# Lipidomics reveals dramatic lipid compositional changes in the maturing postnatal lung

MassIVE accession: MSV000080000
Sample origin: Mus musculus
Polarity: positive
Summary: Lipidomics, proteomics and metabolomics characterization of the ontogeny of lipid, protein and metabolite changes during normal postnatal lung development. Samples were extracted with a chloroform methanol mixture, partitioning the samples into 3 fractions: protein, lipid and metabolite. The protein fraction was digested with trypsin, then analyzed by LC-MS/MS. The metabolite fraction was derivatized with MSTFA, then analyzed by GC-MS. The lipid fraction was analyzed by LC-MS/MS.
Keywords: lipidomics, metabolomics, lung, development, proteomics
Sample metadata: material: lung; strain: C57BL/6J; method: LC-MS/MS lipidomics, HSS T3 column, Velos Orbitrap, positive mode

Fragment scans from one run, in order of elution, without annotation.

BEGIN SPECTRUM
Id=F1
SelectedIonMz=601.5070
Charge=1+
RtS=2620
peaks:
314.2568:100.0%;
315.2498:58.1%;
313.2745:50.0%;
265.2008:8.5%;
319.2563:7.9%;
263.1689:6.7%;
270.1972:6.4%;
269.1995:4.2%
END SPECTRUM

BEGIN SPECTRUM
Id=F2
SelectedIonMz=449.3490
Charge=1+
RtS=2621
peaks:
313.1743:100.0%;
141.0271:40.8%;
291.1588:39.2%;
142.0557:37.6%;
309.1033:35.3%;
308.1057:33.3%;
290.0806:31.5%;
289.1422:18.4%;
85.0837:17.8%;
99.0094:15.3%;
307.2342:9.4%;
143.0416:8.5%;
431.2334:8.3%;
155.0035:7.1%;
100.0690:6.9%;
314.1208:6.0%
END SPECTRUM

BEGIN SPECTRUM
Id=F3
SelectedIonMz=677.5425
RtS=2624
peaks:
183.9900:100.0%;
184.9868:32.8%;
659.5100:14.4%;
185.9966:13.4%
END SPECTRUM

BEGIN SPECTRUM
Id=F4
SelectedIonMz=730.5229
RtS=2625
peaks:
183.9668:100.0%;
184.9845:27.4%;
185.9780:11.1%;
712.5681:5.7%;
338.2188:4.0%
END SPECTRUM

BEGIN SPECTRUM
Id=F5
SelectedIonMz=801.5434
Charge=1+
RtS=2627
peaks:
219.0521:100.0%;
784.4937:34.2%;
783.8859:22.6%;
184.0493:15.6%;
728.5394:5.6%;
203.0865:5.2%
END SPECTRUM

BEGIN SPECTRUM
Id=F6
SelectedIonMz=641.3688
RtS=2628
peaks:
623.3781:100.0%;
194.9512:84.2%;
469.3260:29.5%;
596.7545:19.0%;
578.7817:14.5%;
543.3503:13.2%;
583.5198:13.2%;
470.3757:12.2%;
624.2447:11.7%;
605.5157:11.5%;
385.3647:11.3%;
566.3243:10.6%;
387.2846:10.6%;
525.4053:9.2%;
585.6188:8.7%;
339.2786:8.7%;
452.3934:8.6%;
451.3096:8.5%
END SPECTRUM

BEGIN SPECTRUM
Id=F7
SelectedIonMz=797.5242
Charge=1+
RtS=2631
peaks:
184.0719:100.0%;
369.2762:25.1%;
313.2721:15.2%;
185.0755:13.6%;
313.2531:12.4%;
625.5151:11.8%;
387.2866:6.5%;
295.2404:5.9%
END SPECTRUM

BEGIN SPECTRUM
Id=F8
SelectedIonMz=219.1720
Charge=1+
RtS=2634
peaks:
203.1797:100.0%;
201.1773:44.6%;
162.1378:38.0%;
163.1990:35.4%;
149.1510:20.6%;
137.1636:13.4%;
177.1246:12.9%;
73.1043:9.3%;
202.1853:8.8%;
204.1826:7.3%;
135.0685:6.7%;
95.1275:6.0%;
107.0869:5.5%;
118.0414:4.8%;
216.1410:4.2%;
108.1117:4.0%
END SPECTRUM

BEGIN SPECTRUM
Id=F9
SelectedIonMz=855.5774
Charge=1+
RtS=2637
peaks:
184.0719:100.0%;
185.0753:27.9%;
186.0763:14.5%;
124.9990:4.6%
END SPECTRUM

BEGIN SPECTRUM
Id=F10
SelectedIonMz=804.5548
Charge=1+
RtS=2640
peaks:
220.1136:100.0%;
184.0284:86.2%;
219.1503:82.0%;
787.5217:76.2%;
786.5505:54.1%;
221.1398:34.4%;
731.4819:11.9%;
632.4290:10.9%;
575.5109:10.4%;
222.1756:8.3%;
184.9391:8.2%;
619.6602:8.0%;
605.6553:7.2%;
730.4275:6.7%;
204.1061:5.9%
END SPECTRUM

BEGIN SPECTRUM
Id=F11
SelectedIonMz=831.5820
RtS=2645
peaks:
219.1321:100.0%;
220.1125:82.4%;
184.0174:31.0%;
221.0072:15.2%;
813.6263:11.5%;
185.0977:10.5%;
771.5977:10.4%;
646.5240:8.0%;
757.7542:6.3%;
600.7823:5.5%
END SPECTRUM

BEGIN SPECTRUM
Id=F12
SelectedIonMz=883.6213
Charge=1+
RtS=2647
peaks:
283.0168:100.0%;
100.1115:69.5%;
184.0717:32.3%;
601.5158:17.7%;
207.9982:9.5%;
597.3051:5.5%;
259.2079:5.3%;
378.7578:5.3%;
735.7438:5.2%;
274.1722:5.1%;
798.5450:5.0%;
274.0190:4.8%;
153.9593:4.6%;
421.3986:4.5%
END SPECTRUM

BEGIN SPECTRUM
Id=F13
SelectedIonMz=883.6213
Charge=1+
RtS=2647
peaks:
623.5342:100.0%;
283.0091:46.1%;
698.5115:39.1%;
865.5096:33.2%;
711.5256:21.1%;
601.5301:20.1%;
624.5734:12.1%;
866.5737:10.9%;
699.3293:8.2%;
712.5142:7.9%;
342.3542:7.4%;
721.5282:6.6%;
639.5352:6.5%;
796.5403:6.4%;
447.1407:6.4%;
847.5564:6.1%;
646.4186:5.8%;
809.5929:5.8%
END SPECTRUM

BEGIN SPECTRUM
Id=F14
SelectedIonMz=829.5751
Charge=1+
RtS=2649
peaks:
219.0834:100.0%;
183.9653:17.6%;
203.1041:10.7%;
769.4059:7.4%;
784.5927:5.5%
END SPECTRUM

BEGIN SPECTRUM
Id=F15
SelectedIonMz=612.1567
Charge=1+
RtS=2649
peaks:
355.0672:100.0%;
299.0591:66.5%;
223.0622:61.2%;
281.0490:34.4%;
357.0655:22.4%;
225.0419:20.1%;
285.0075:15.5%;
149.0430:7.8%;
287.0066:7.0%;
356.0685:6.7%;
221.0819:6.5%;
297.0825:6.0%;
184.0714:5.7%;
588.6157:4.7%;
551.0139:4.2%
END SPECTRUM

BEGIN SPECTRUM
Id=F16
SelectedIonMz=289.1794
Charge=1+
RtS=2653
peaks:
271.1912:100.0%;
107.1307:34.3%;
229.2457:26.3%;
218.1499:20.4%;
228.2747:17.2%;
172.2100:10.8%;
244.0917:10.7%;
153.1669:9.6%;
151.1634:9.1%;
155.1347:8.9%;
177.2139:8.9%;
231.2430:8.6%;
180.2311:8.4%;
164.0608:8.1%;
135.0150:6.7%;
261.3086:6.7%;
216.0779:6.5%;
93.0755:5.8%
END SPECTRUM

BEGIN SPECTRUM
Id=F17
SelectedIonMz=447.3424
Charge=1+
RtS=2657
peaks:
141.0939:100.0%;
289.1059:95.1%;
307.1680:52.1%;
85.0956:22.6%;
99.1328:22.1%;
287.7423:4.3%;
83.0843:4.2%
END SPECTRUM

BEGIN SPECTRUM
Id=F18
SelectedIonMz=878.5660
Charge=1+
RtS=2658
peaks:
860.6172:100.0%;
184.0266:52.2%;
579.5049:45.5%;
605.6707:27.2%;
791.9115:19.6%;
578.4589:19.1%;
577.5414:16.9%;
575.4213:15.2%;
604.4449:13.1%;
792.6973:11.9%;
820.5562:11.0%;
185.0366:10.3%;
869.5752:10.1%;
819.6820:9.2%;
623.5353:9.2%;
861.5232:8.8%;
431.1981:8.6%;
607.6727:8.1%
END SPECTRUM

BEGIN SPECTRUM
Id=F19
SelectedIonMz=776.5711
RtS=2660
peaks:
522.3319:100.0%;
184.0309:39.7%;
504.3478:39.0%;
758.5702:10.7%;
635.5598:5.2%
END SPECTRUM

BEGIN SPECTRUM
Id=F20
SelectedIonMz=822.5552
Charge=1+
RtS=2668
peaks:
804.5483:100.0%;
496.3421:18.4%;
637.5205:15.5%;
575.5064:12.1%;
183.9912:11.5%;
805.4469:4.8%;
650.6097:4.5%
END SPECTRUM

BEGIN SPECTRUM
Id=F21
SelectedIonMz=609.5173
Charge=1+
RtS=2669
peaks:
355.0206:100.0%;
591.4658:95.8%;
184.0288:53.6%;
281.0980:27.1%;
371.1494:8.4%;
184.9911:7.1%;
592.3403:6.9%;
369.3274:6.6%;
225.2389:6.0%;
169.1654:5.4%;
293.1573:4.7%;
221.1017:4.6%;
183.1076:4.0%
END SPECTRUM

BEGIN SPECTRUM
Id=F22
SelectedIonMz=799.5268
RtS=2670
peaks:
627.5319:100.0%;
781.5641:20.5%;
184.0028:19.9%;
626.5822:19.9%;
600.5319:10.9%;
625.5493:10.3%;
741.5118:6.5%;
370.2747:6.0%;
371.2399:4.7%;
628.5177:4.5%;
314.2733:4.2%;
740.5474:4.2%
END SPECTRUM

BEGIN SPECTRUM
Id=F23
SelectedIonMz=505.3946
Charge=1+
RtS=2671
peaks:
487.3949:100.0%;
460.3112:87.6%;
445.2812:50.8%;
446.3226:50.2%;
443.4047:35.3%;
137.9315:20.2%;
452.3066:17.4%;
251.1284:16.1%;
392.0399:15.9%;
374.2938:14.6%;
174.1112:12.9%;
461.4755:12.6%;
449.3635:12.5%;
283.9420:12.4%;
343.0462:12.4%;
488.4037:12.1%;
212.0910:12.0%;
429.3493:11.6%
END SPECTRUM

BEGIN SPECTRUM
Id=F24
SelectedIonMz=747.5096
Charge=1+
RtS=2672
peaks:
575.4833:100.0%;
183.9704:93.5%;
729.4766:40.7%;
363.3272:28.7%;
362.2932:21.3%;
606.4976:15.7%;
730.6433:12.5%;
434.3029:9.4%;
625.5601:9.3%;
496.4653:9.2%;
494.4553:9.1%;
184.8129:9.0%;
364.3980:9.0%;
649.5292:8.7%;
497.4796:8.7%;
619.3129:8.6%;
337.3077:6.2%;
576.1287:6.1%
END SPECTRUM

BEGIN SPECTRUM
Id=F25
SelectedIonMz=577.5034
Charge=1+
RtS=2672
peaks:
577.5097:100.0%;
320.2593:23.1%;
321.2940:19.0%;
264.2823:16.8%;
239.1612:13.8%;
263.2080:11.8%;
240.2770:11.8%;
503.5651:11.0%;
265.2202:9.9%;
319.2790:9.6%;
241.2188:5.6%;
163.1767:5.6%;
246.2765:5.1%;
247.2516:5.0%;
164.1537:4.4%;
559.5491:4.3%;
135.1614:3.9%;
133.1326:3.8%
END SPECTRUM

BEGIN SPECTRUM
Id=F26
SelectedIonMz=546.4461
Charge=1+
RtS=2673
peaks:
447.3391:100.0%;
529.4335:13.7%;
528.3142:12.0%
END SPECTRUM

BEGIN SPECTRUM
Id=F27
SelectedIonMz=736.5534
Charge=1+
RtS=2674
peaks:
184.0655:100.0%;
595.4730:67.5%;
678.5056:66.7%;
185.0097:22.5%;
186.0954:13.6%;
718.5574:11.9%;
551.6326:8.0%
END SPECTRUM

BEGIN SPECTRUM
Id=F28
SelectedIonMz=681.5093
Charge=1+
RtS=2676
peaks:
184.0720:100.0%;
185.0755:38.2%;
186.0762:33.3%;
124.9990:9.2%;
187.0797:5.2%
END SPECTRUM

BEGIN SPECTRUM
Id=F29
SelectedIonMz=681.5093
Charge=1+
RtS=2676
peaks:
183.9989:100.0%;
184.9924:43.9%;
185.9907:36.7%;
186.9462:5.0%
END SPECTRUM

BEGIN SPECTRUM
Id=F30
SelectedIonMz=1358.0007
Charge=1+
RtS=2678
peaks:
679.5090:100.0%;
678.5215:72.8%;
680.5067:42.2%;
693.5255:14.7%;
692.4984:9.7%;
694.5003:6.7%;
862.5734:6.6%
END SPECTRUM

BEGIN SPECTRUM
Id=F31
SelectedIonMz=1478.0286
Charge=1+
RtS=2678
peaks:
800.7606:100.0%;
750.6550:73.4%;
728.5430:50.8%;
742.6710:30.6%;
678.5887:16.8%;
911.7488:15.3%;
862.5165:15.3%;
764.4773:14.8%;
799.5862:12.8%;
1173.9698:12.7%;
765.7528:12.6%;
702.6659:12.0%;
497.7431:11.9%;
861.5562:11.4%;
814.5812:10.3%;
1389.9574:9.1%;
782.7139:8.2%;
798.7419:7.4%
END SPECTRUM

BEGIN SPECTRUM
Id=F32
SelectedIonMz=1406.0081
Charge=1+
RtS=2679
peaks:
728.5222:100.0%;
678.5157:87.3%;
742.5284:16.5%;
692.5248:14.3%;
911.5649:6.5%;
1346.9395:4.5%;
861.6014:4.4%;
729.2616:4.2%
END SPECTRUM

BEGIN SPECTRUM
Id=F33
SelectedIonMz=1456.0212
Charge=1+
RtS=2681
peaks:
778.5172:100.0%;
678.4878:73.8%;
792.5476:15.8%;
692.5607:9.5%;
961.5995:5.8%;
728.5187:5.5%
END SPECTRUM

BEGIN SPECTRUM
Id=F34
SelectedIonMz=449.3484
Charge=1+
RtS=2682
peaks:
291.1570:100.0%;
290.1090:80.6%;
141.0495:74.3%;
142.0893:62.0%;
289.0739:33.3%;
85.0866:23.5%;
309.1322:22.4%;
308.2138:20.2%;
99.0560:19.8%;
391.2759:14.5%;
143.1281:13.6%;
100.0573:11.2%;
313.3311:7.9%;
307.2665:7.1%;
431.4990:4.5%;
148.9744:4.2%
END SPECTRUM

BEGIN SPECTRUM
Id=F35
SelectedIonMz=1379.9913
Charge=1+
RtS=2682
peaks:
702.5341:100.0%;
678.5127:90.2%;
692.5323:14.5%;
716.5392:12.6%;
701.5327:7.4%;
885.5922:5.7%;
1320.8945:5.4%;
700.5029:4.2%
END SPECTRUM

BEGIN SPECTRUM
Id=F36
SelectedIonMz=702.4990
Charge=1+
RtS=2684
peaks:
184.0218:100.0%;
643.4312:22.1%;
642.4283:13.2%
END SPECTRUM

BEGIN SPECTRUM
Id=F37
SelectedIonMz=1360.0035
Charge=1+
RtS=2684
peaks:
184.0719:100.0%;
185.0754:23.1%;
186.0762:14.1%;
124.9990:4.2%
END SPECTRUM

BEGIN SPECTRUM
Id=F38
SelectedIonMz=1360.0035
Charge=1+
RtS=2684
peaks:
680.5132:100.0%;
679.5216:79.3%;
681.4858:60.4%;
678.5330:30.7%;
682.4917:17.4%;
694.5296:15.4%;
695.5488:9.6%;
693.6188:8.6%;
863.6356:5.1%;
1300.9547:4.5%;
864.5603:4.2%
END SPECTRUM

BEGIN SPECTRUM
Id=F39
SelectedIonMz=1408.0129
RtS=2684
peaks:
729.5322:100.0%;
679.5468:80.2%;
730.5514:69.3%;
678.5831:54.6%;
728.5932:51.2%;
680.5099:41.7%;
743.6180:17.3%;
693.4856:11.3%;
744.6138:10.3%;
694.4717:8.1%;
742.5850:8.0%;
1348.9200:6.2%;
692.5228:5.8%;
731.5192:5.3%;
862.6719:4.9%;
863.6482:4.4%
END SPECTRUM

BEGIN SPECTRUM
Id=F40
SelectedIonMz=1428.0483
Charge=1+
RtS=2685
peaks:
750.5387:100.0%;
678.5027:99.9%;
496.2930:25.2%;
764.6433:14.5%;
692.5221:12.0%;
1173.7802:7.6%;
749.6224:7.3%;
933.5653:6.7%;
1368.9675:4.9%;
861.5466:4.6%;
679.5316:4.4%
END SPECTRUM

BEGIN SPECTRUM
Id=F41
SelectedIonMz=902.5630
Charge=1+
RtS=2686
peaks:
884.5400:100.0%;
842.5797:81.4%;
603.5763:40.7%;
642.6510:34.3%;
601.5295:32.1%;
625.5149:25.6%;
455.2944:24.1%;
843.5239:23.5%;
717.6191:23.3%;
679.6012:21.9%;
692.5210:21.7%;
581.3348:16.5%;
827.5906:15.9%;
678.5978:13.9%;
375.2742:13.1%;
602.7377:12.6%;
308.8718:12.5%;
352.0171:12.3%
END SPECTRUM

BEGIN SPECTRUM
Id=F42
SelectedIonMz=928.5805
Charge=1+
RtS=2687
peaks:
910.6675:100.0%;
911.5496:70.5%;
649.6763:69.9%;
669.5072:69.8%;
639.6195:50.8%;
815.6918:49.4%;
870.6313:49.2%;
319.2031:46.4%;
767.4784:46.0%;
450.3643:45.0%;
701.3800:40.5%;
601.5662:39.4%;
609.6896:39.3%;
631.7082:39.0%;
909.9740:38.4%;
729.5776:38.1%;
869.5673:36.6%;
549.6262:34.8%
END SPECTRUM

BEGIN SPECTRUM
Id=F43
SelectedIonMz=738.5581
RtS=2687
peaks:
680.5630:100.0%;
597.5154:80.9%;
184.0175:68.8%;
720.5271:68.6%;
679.4478:39.6%;
700.4479:37.7%;
468.3710:26.5%;
569.5616:22.7%;
185.0567:14.4%;
375.2390:13.9%;
364.3443:10.8%;
186.0586:9.8%;
721.5555:7.6%;
701.5851:7.1%;
648.5248:7.0%;
596.1473:6.9%;
678.5009:6.4%;
555.5247:6.1%
END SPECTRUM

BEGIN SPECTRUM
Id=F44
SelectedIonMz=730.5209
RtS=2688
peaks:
183.9603:100.0%;
184.9698:28.1%;
185.9583:11.0%
END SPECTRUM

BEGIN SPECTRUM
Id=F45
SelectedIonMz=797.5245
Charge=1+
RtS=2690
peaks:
184.0720:100.0%;
369.2761:87.5%;
313.2725:47.1%;
625.5167:45.2%;
295.2411:18.0%;
387.2848:16.4%;
185.0750:15.9%;
213.1610:10.7%;
95.0849:10.6%;
185.1312:10.0%;
329.2465:7.1%;
591.3601:6.9%;
675.8947:6.7%;
122.8408:6.3%;
133.0939:5.7%;
463.6681:5.6%;
409.1390:5.5%;
106.8568:5.5%
END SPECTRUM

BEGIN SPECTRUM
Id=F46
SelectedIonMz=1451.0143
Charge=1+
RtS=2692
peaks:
773.6207:100.0%;
772.6653:93.1%;
679.6223:79.0%;
678.6301:54.5%;
787.7139:16.0%;
755.7180:11.0%;
678.0184:10.4%;
786.9261:8.7%;
1177.0669:7.5%;
1175.9669:7.3%;
1147.0599:6.0%;
590.8079:5.7%;
680.7117:5.6%;
955.7921:5.4%;
754.7900:4.8%;
842.8831:4.6%;
1392.7546:4.3%;
734.4733:4.3%
END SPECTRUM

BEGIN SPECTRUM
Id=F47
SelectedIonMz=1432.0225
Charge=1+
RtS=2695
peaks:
754.5332:100.0%;
678.5078:78.8%;
768.5463:14.1%;
692.5234:11.8%;
753.7403:10.4%;
679.5490:6.5%;
861.4832:6.0%;
937.5559:5.4%;
1372.8923:5.1%;
752.4963:4.7%
END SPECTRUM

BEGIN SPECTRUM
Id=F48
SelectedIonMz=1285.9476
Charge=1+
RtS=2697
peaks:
184.0718:100.0%;
608.4603:13.5%;
104.1063:12.5%;
678.5003:4.7%
END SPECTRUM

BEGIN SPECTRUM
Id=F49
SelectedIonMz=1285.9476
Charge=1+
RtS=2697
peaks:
678.5233:100.0%;
608.4872:61.4%;
781.6193:40.5%;
590.4868:12.4%;
622.4818:8.5%;
692.5936:6.4%
END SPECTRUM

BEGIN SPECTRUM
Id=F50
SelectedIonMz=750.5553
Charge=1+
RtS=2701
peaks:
496.2957:100.0%;
183.9916:19.5%;
478.3348:11.4%;
691.4513:10.2%;
732.5907:5.9%
END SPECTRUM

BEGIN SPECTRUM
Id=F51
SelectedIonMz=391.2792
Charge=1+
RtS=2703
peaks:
148.9161:100.0%;
279.0648:95.4%;
113.1090:25.3%;
166.9799:22.1%;
261.0012:20.5%;
373.2617:8.3%
END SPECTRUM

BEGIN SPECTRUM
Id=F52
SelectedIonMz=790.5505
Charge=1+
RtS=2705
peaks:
605.5662:100.0%;
184.0374:35.3%;
649.5288:30.2%;
772.5964:26.7%;
601.5743:8.0%;
773.6587:7.7%;
758.6244:5.2%;
496.3987:4.7%;
390.3841:4.4%
END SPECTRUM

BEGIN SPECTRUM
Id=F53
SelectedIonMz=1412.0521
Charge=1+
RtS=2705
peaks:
734.5740:100.0%;
678.4885:83.8%;
748.6523:14.8%;
733.6005:11.4%;
679.4679:11.0%;
692.5648:9.5%;
732.5848:6.8%;
861.6105:6.0%;
917.6356:6.0%;
680.5585:5.0%;
1353.0099:4.9%
END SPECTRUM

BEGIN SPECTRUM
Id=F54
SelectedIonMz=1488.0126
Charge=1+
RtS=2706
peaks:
810.6475:100.0%;
678.5381:50.1%;
809.6071:20.6%;
679.6351:13.6%;
824.6576:13.6%;
1429.0957:8.8%;
680.6469:8.6%;
692.6557:7.8%;
993.6705:6.5%;
754.6364:6.3%;
808.5946:6.1%;
792.6610:5.9%;
728.7280:5.8%;
734.6392:5.6%;
807.6135:4.9%;
1161.8584:4.6%;
822.8403:4.1%
END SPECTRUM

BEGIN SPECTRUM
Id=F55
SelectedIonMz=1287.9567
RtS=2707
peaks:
679.5126:100.0%;
680.5244:67.9%;
678.5272:54.5%;
609.4763:52.1%;
782.6313:37.0%;
608.4626:32.7%;
783.6283:32.2%;
610.4623:28.7%;
781.6332:14.1%;
591.4324:10.9%;
693.4810:9.7%;
623.5951:9.1%;
590.5464:7.8%;
592.5200:5.5%;
622.5627:5.0%;
1228.9741:5.0%;
692.6305:5.0%
END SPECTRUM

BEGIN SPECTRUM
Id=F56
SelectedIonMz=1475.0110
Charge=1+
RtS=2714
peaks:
797.7616:100.0%;
679.4141:34.3%;
774.6060:28.5%;
796.5754:26.6%;
773.4131:20.4%;
795.6395:19.4%;
786.4642:19.4%;
957.7129:18.8%;
811.6842:18.6%;
755.5267:18.2%;
693.9906:17.5%;
678.6058:13.4%;
700.6050:12.4%;
680.4520:12.2%;
772.6921:11.6%;
759.8715:9.9%;
810.7699:8.8%;
649.6754:8.8%
END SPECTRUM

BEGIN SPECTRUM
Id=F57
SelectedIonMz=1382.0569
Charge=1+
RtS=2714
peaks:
863.5784:100.0%;
862.5544:89.7%;
679.5277:79.8%;
702.5675:73.9%;
680.5173:67.7%;
703.5671:67.1%;
678.5133:47.8%;
864.5675:36.4%;
861.5820:32.5%;
701.5568:29.4%;
704.5640:25.7%;
681.4955:18.0%;
693.5294:10.2%;
694.5321:9.1%;
717.5314:4.8%;
716.6471:4.2%;
692.6377:4.1%
END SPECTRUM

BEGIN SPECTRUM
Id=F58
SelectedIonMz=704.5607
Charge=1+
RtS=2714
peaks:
184.0720:100.0%;
185.0755:30.1%;
186.0762:22.2%
END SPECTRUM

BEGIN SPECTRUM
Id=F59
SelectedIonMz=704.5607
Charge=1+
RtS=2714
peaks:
184.0337:100.0%;
185.0290:42.3%;
186.0153:31.9%;
686.5182:20.4%;
186.9885:5.5%
END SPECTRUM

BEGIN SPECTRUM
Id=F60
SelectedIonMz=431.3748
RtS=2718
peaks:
165.0361:100.0%;
166.0460:83.3%;
413.4502:54.6%;
167.0649:42.3%;
403.3275:40.0%;
206.0603:21.9%;
164.0644:20.3%;
205.0884:17.5%;
163.0860:15.1%;
320.8795:14.3%;
207.0659:12.6%;
402.4508:12.1%;
318.9504:11.0%;
220.1285:10.8%;
412.4688:8.0%;
234.1812:8.0%;
375.3009:7.5%;
219.1516:7.1%
END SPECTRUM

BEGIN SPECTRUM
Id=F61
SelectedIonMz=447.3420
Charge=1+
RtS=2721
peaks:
289.0857:100.0%;
141.0480:59.9%;
307.1530:19.0%;
99.0508:14.3%;
85.0899:12.8%;
288.0580:5.2%
END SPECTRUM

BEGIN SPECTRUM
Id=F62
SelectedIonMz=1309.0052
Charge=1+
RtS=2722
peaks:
701.5405:100.0%;
791.4861:49.7%;
608.4432:45.2%;
804.6520:27.2%;
590.4392:10.0%
END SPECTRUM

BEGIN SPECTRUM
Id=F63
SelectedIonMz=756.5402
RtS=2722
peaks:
184.0054:100.0%;
697.5123:35.0%;
185.0016:24.4%;
615.5350:10.9%;
738.5248:7.8%;
185.9981:7.6%;
262.0369:5.5%
END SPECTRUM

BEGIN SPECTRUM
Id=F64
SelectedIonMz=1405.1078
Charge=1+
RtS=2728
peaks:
702.5680:100.0%;
703.5601:91.2%;
886.6014:65.8%;
885.5938:57.1%;
701.5485:43.2%;
704.5437:35.1%;
887.6466:35.0%;
884.6294:19.1%;
726.6088:7.9%;
678.4853:6.6%;
716.5490:4.8%;
727.5955:4.5%
END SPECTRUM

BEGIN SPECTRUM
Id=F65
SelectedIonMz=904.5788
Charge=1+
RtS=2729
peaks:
679.6321:100.0%;
886.8615:72.2%;
700.5148:49.2%;
719.4902:45.3%;
678.6920:41.6%;
888.0081:33.8%;
844.0375:18.3%;
846.7113:16.7%;
681.7706:16.7%;
845.5293:16.7%;
832.4808:16.7%;
680.7992:15.8%;
644.6650:15.7%;
605.6187:13.3%;
745.1360:12.7%;
630.6270:12.6%;
625.3973:11.9%;
818.6095:11.1%
END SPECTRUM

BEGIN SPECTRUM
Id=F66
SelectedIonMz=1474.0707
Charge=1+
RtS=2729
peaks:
956.6680:100.0%;
773.6322:97.8%;
955.6329:91.9%;
701.5426:89.4%;
772.5475:71.8%;
796.5475:71.3%;
702.5743:61.6%;
678.3852:39.0%;
795.4872:29.3%;
794.5321:16.1%;
683.7350:13.2%;
679.3295:10.6%;
786.6935:9.9%;
500.5894:9.5%;
979.6327:9.3%;
700.7790:9.2%;
1117.9681:7.9%;
1423.9747:7.8%
END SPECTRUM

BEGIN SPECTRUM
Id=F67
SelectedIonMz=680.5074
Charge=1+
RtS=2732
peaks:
184.0718:100.0%;
185.0754:27.9%;
186.0761:13.4%
END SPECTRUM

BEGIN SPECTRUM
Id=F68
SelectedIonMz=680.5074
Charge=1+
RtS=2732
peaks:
184.0536:100.0%;
185.0073:35.3%;
186.0105:15.6%
END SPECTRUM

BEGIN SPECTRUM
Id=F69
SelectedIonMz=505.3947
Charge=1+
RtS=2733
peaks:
460.3376:100.0%;
487.4496:58.1%;
447.3141:50.6%;
488.3062:46.4%;
283.0042:46.2%;
459.3172:32.8%;
282.2562:28.5%;
445.1822:21.3%;
264.2376:19.2%;
446.3825:18.8%;
342.2118:18.6%;
281.1347:17.9%;
259.0893:17.6%;
403.3188:16.8%;
155.0421:16.6%;
378.2450:16.0%;
311.2196:15.6%;
180.8932:13.9%
END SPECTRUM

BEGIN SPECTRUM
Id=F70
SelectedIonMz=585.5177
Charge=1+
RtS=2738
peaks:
269.1707:100.0%;
281.1857:36.0%;
203.1525:34.5%;
287.2527:17.5%;
271.2317:14.6%;
353.3005:14.0%;
171.1388:13.7%;
299.3339:13.4%;
225.2230:11.1%;
567.4029:10.5%;
213.1622:8.8%;
175.1261:8.2%;
157.0811:8.2%;
144.9695:7.8%;
201.2298:7.0%;
227.1431:6.8%;
362.4178:6.5%;
187.1538:6.5%
END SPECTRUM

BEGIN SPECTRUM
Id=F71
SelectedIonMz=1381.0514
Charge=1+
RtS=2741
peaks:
862.5721:100.0%;
679.4998:73.7%;
702.5676:62.8%;
863.5706:56.3%;
678.4961:51.4%;
861.5941:46.9%;
701.5618:45.1%;
703.5510:34.5%;
680.5264:30.9%;
693.5366:9.0%;
692.5537:5.7%;
716.6573:4.4%;
694.6771:4.1%
END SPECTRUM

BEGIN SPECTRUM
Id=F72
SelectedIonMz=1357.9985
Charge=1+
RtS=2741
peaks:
679.5276:100.0%;
678.5411:68.2%;
680.5236:45.4%;
693.5336:13.5%;
692.6156:7.8%;
694.5244:7.7%;
862.5409:5.8%;
1299.0277:4.3%;
863.5380:4.0%
END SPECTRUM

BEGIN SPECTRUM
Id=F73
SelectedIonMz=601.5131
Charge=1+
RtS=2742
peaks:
601.5071:100.0%;
313.1978:91.5%;
345.2509:84.5%;
265.2518:24.1%;
239.1351:23.8%;
319.2471:21.6%;
289.2422:19.5%;
263.1656:19.4%;
527.4379:17.9%;
271.1897:14.5%;
135.0050:12.8%;
175.1562:11.5%;
161.1055:11.1%;
149.0324:10.9%;
327.2889:10.7%;
159.0667:9.9%;
163.1237:9.7%;
545.5038:9.5%
END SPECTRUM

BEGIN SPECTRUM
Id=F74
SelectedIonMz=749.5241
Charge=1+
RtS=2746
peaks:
183.9901:100.0%;
731.5298:25.2%;
564.4874:21.8%;
185.0242:15.7%;
497.3582:10.4%;
364.2090:9.7%;
608.5537:8.6%;
690.4288:7.5%;
365.3059:7.0%;
691.5361:6.7%
END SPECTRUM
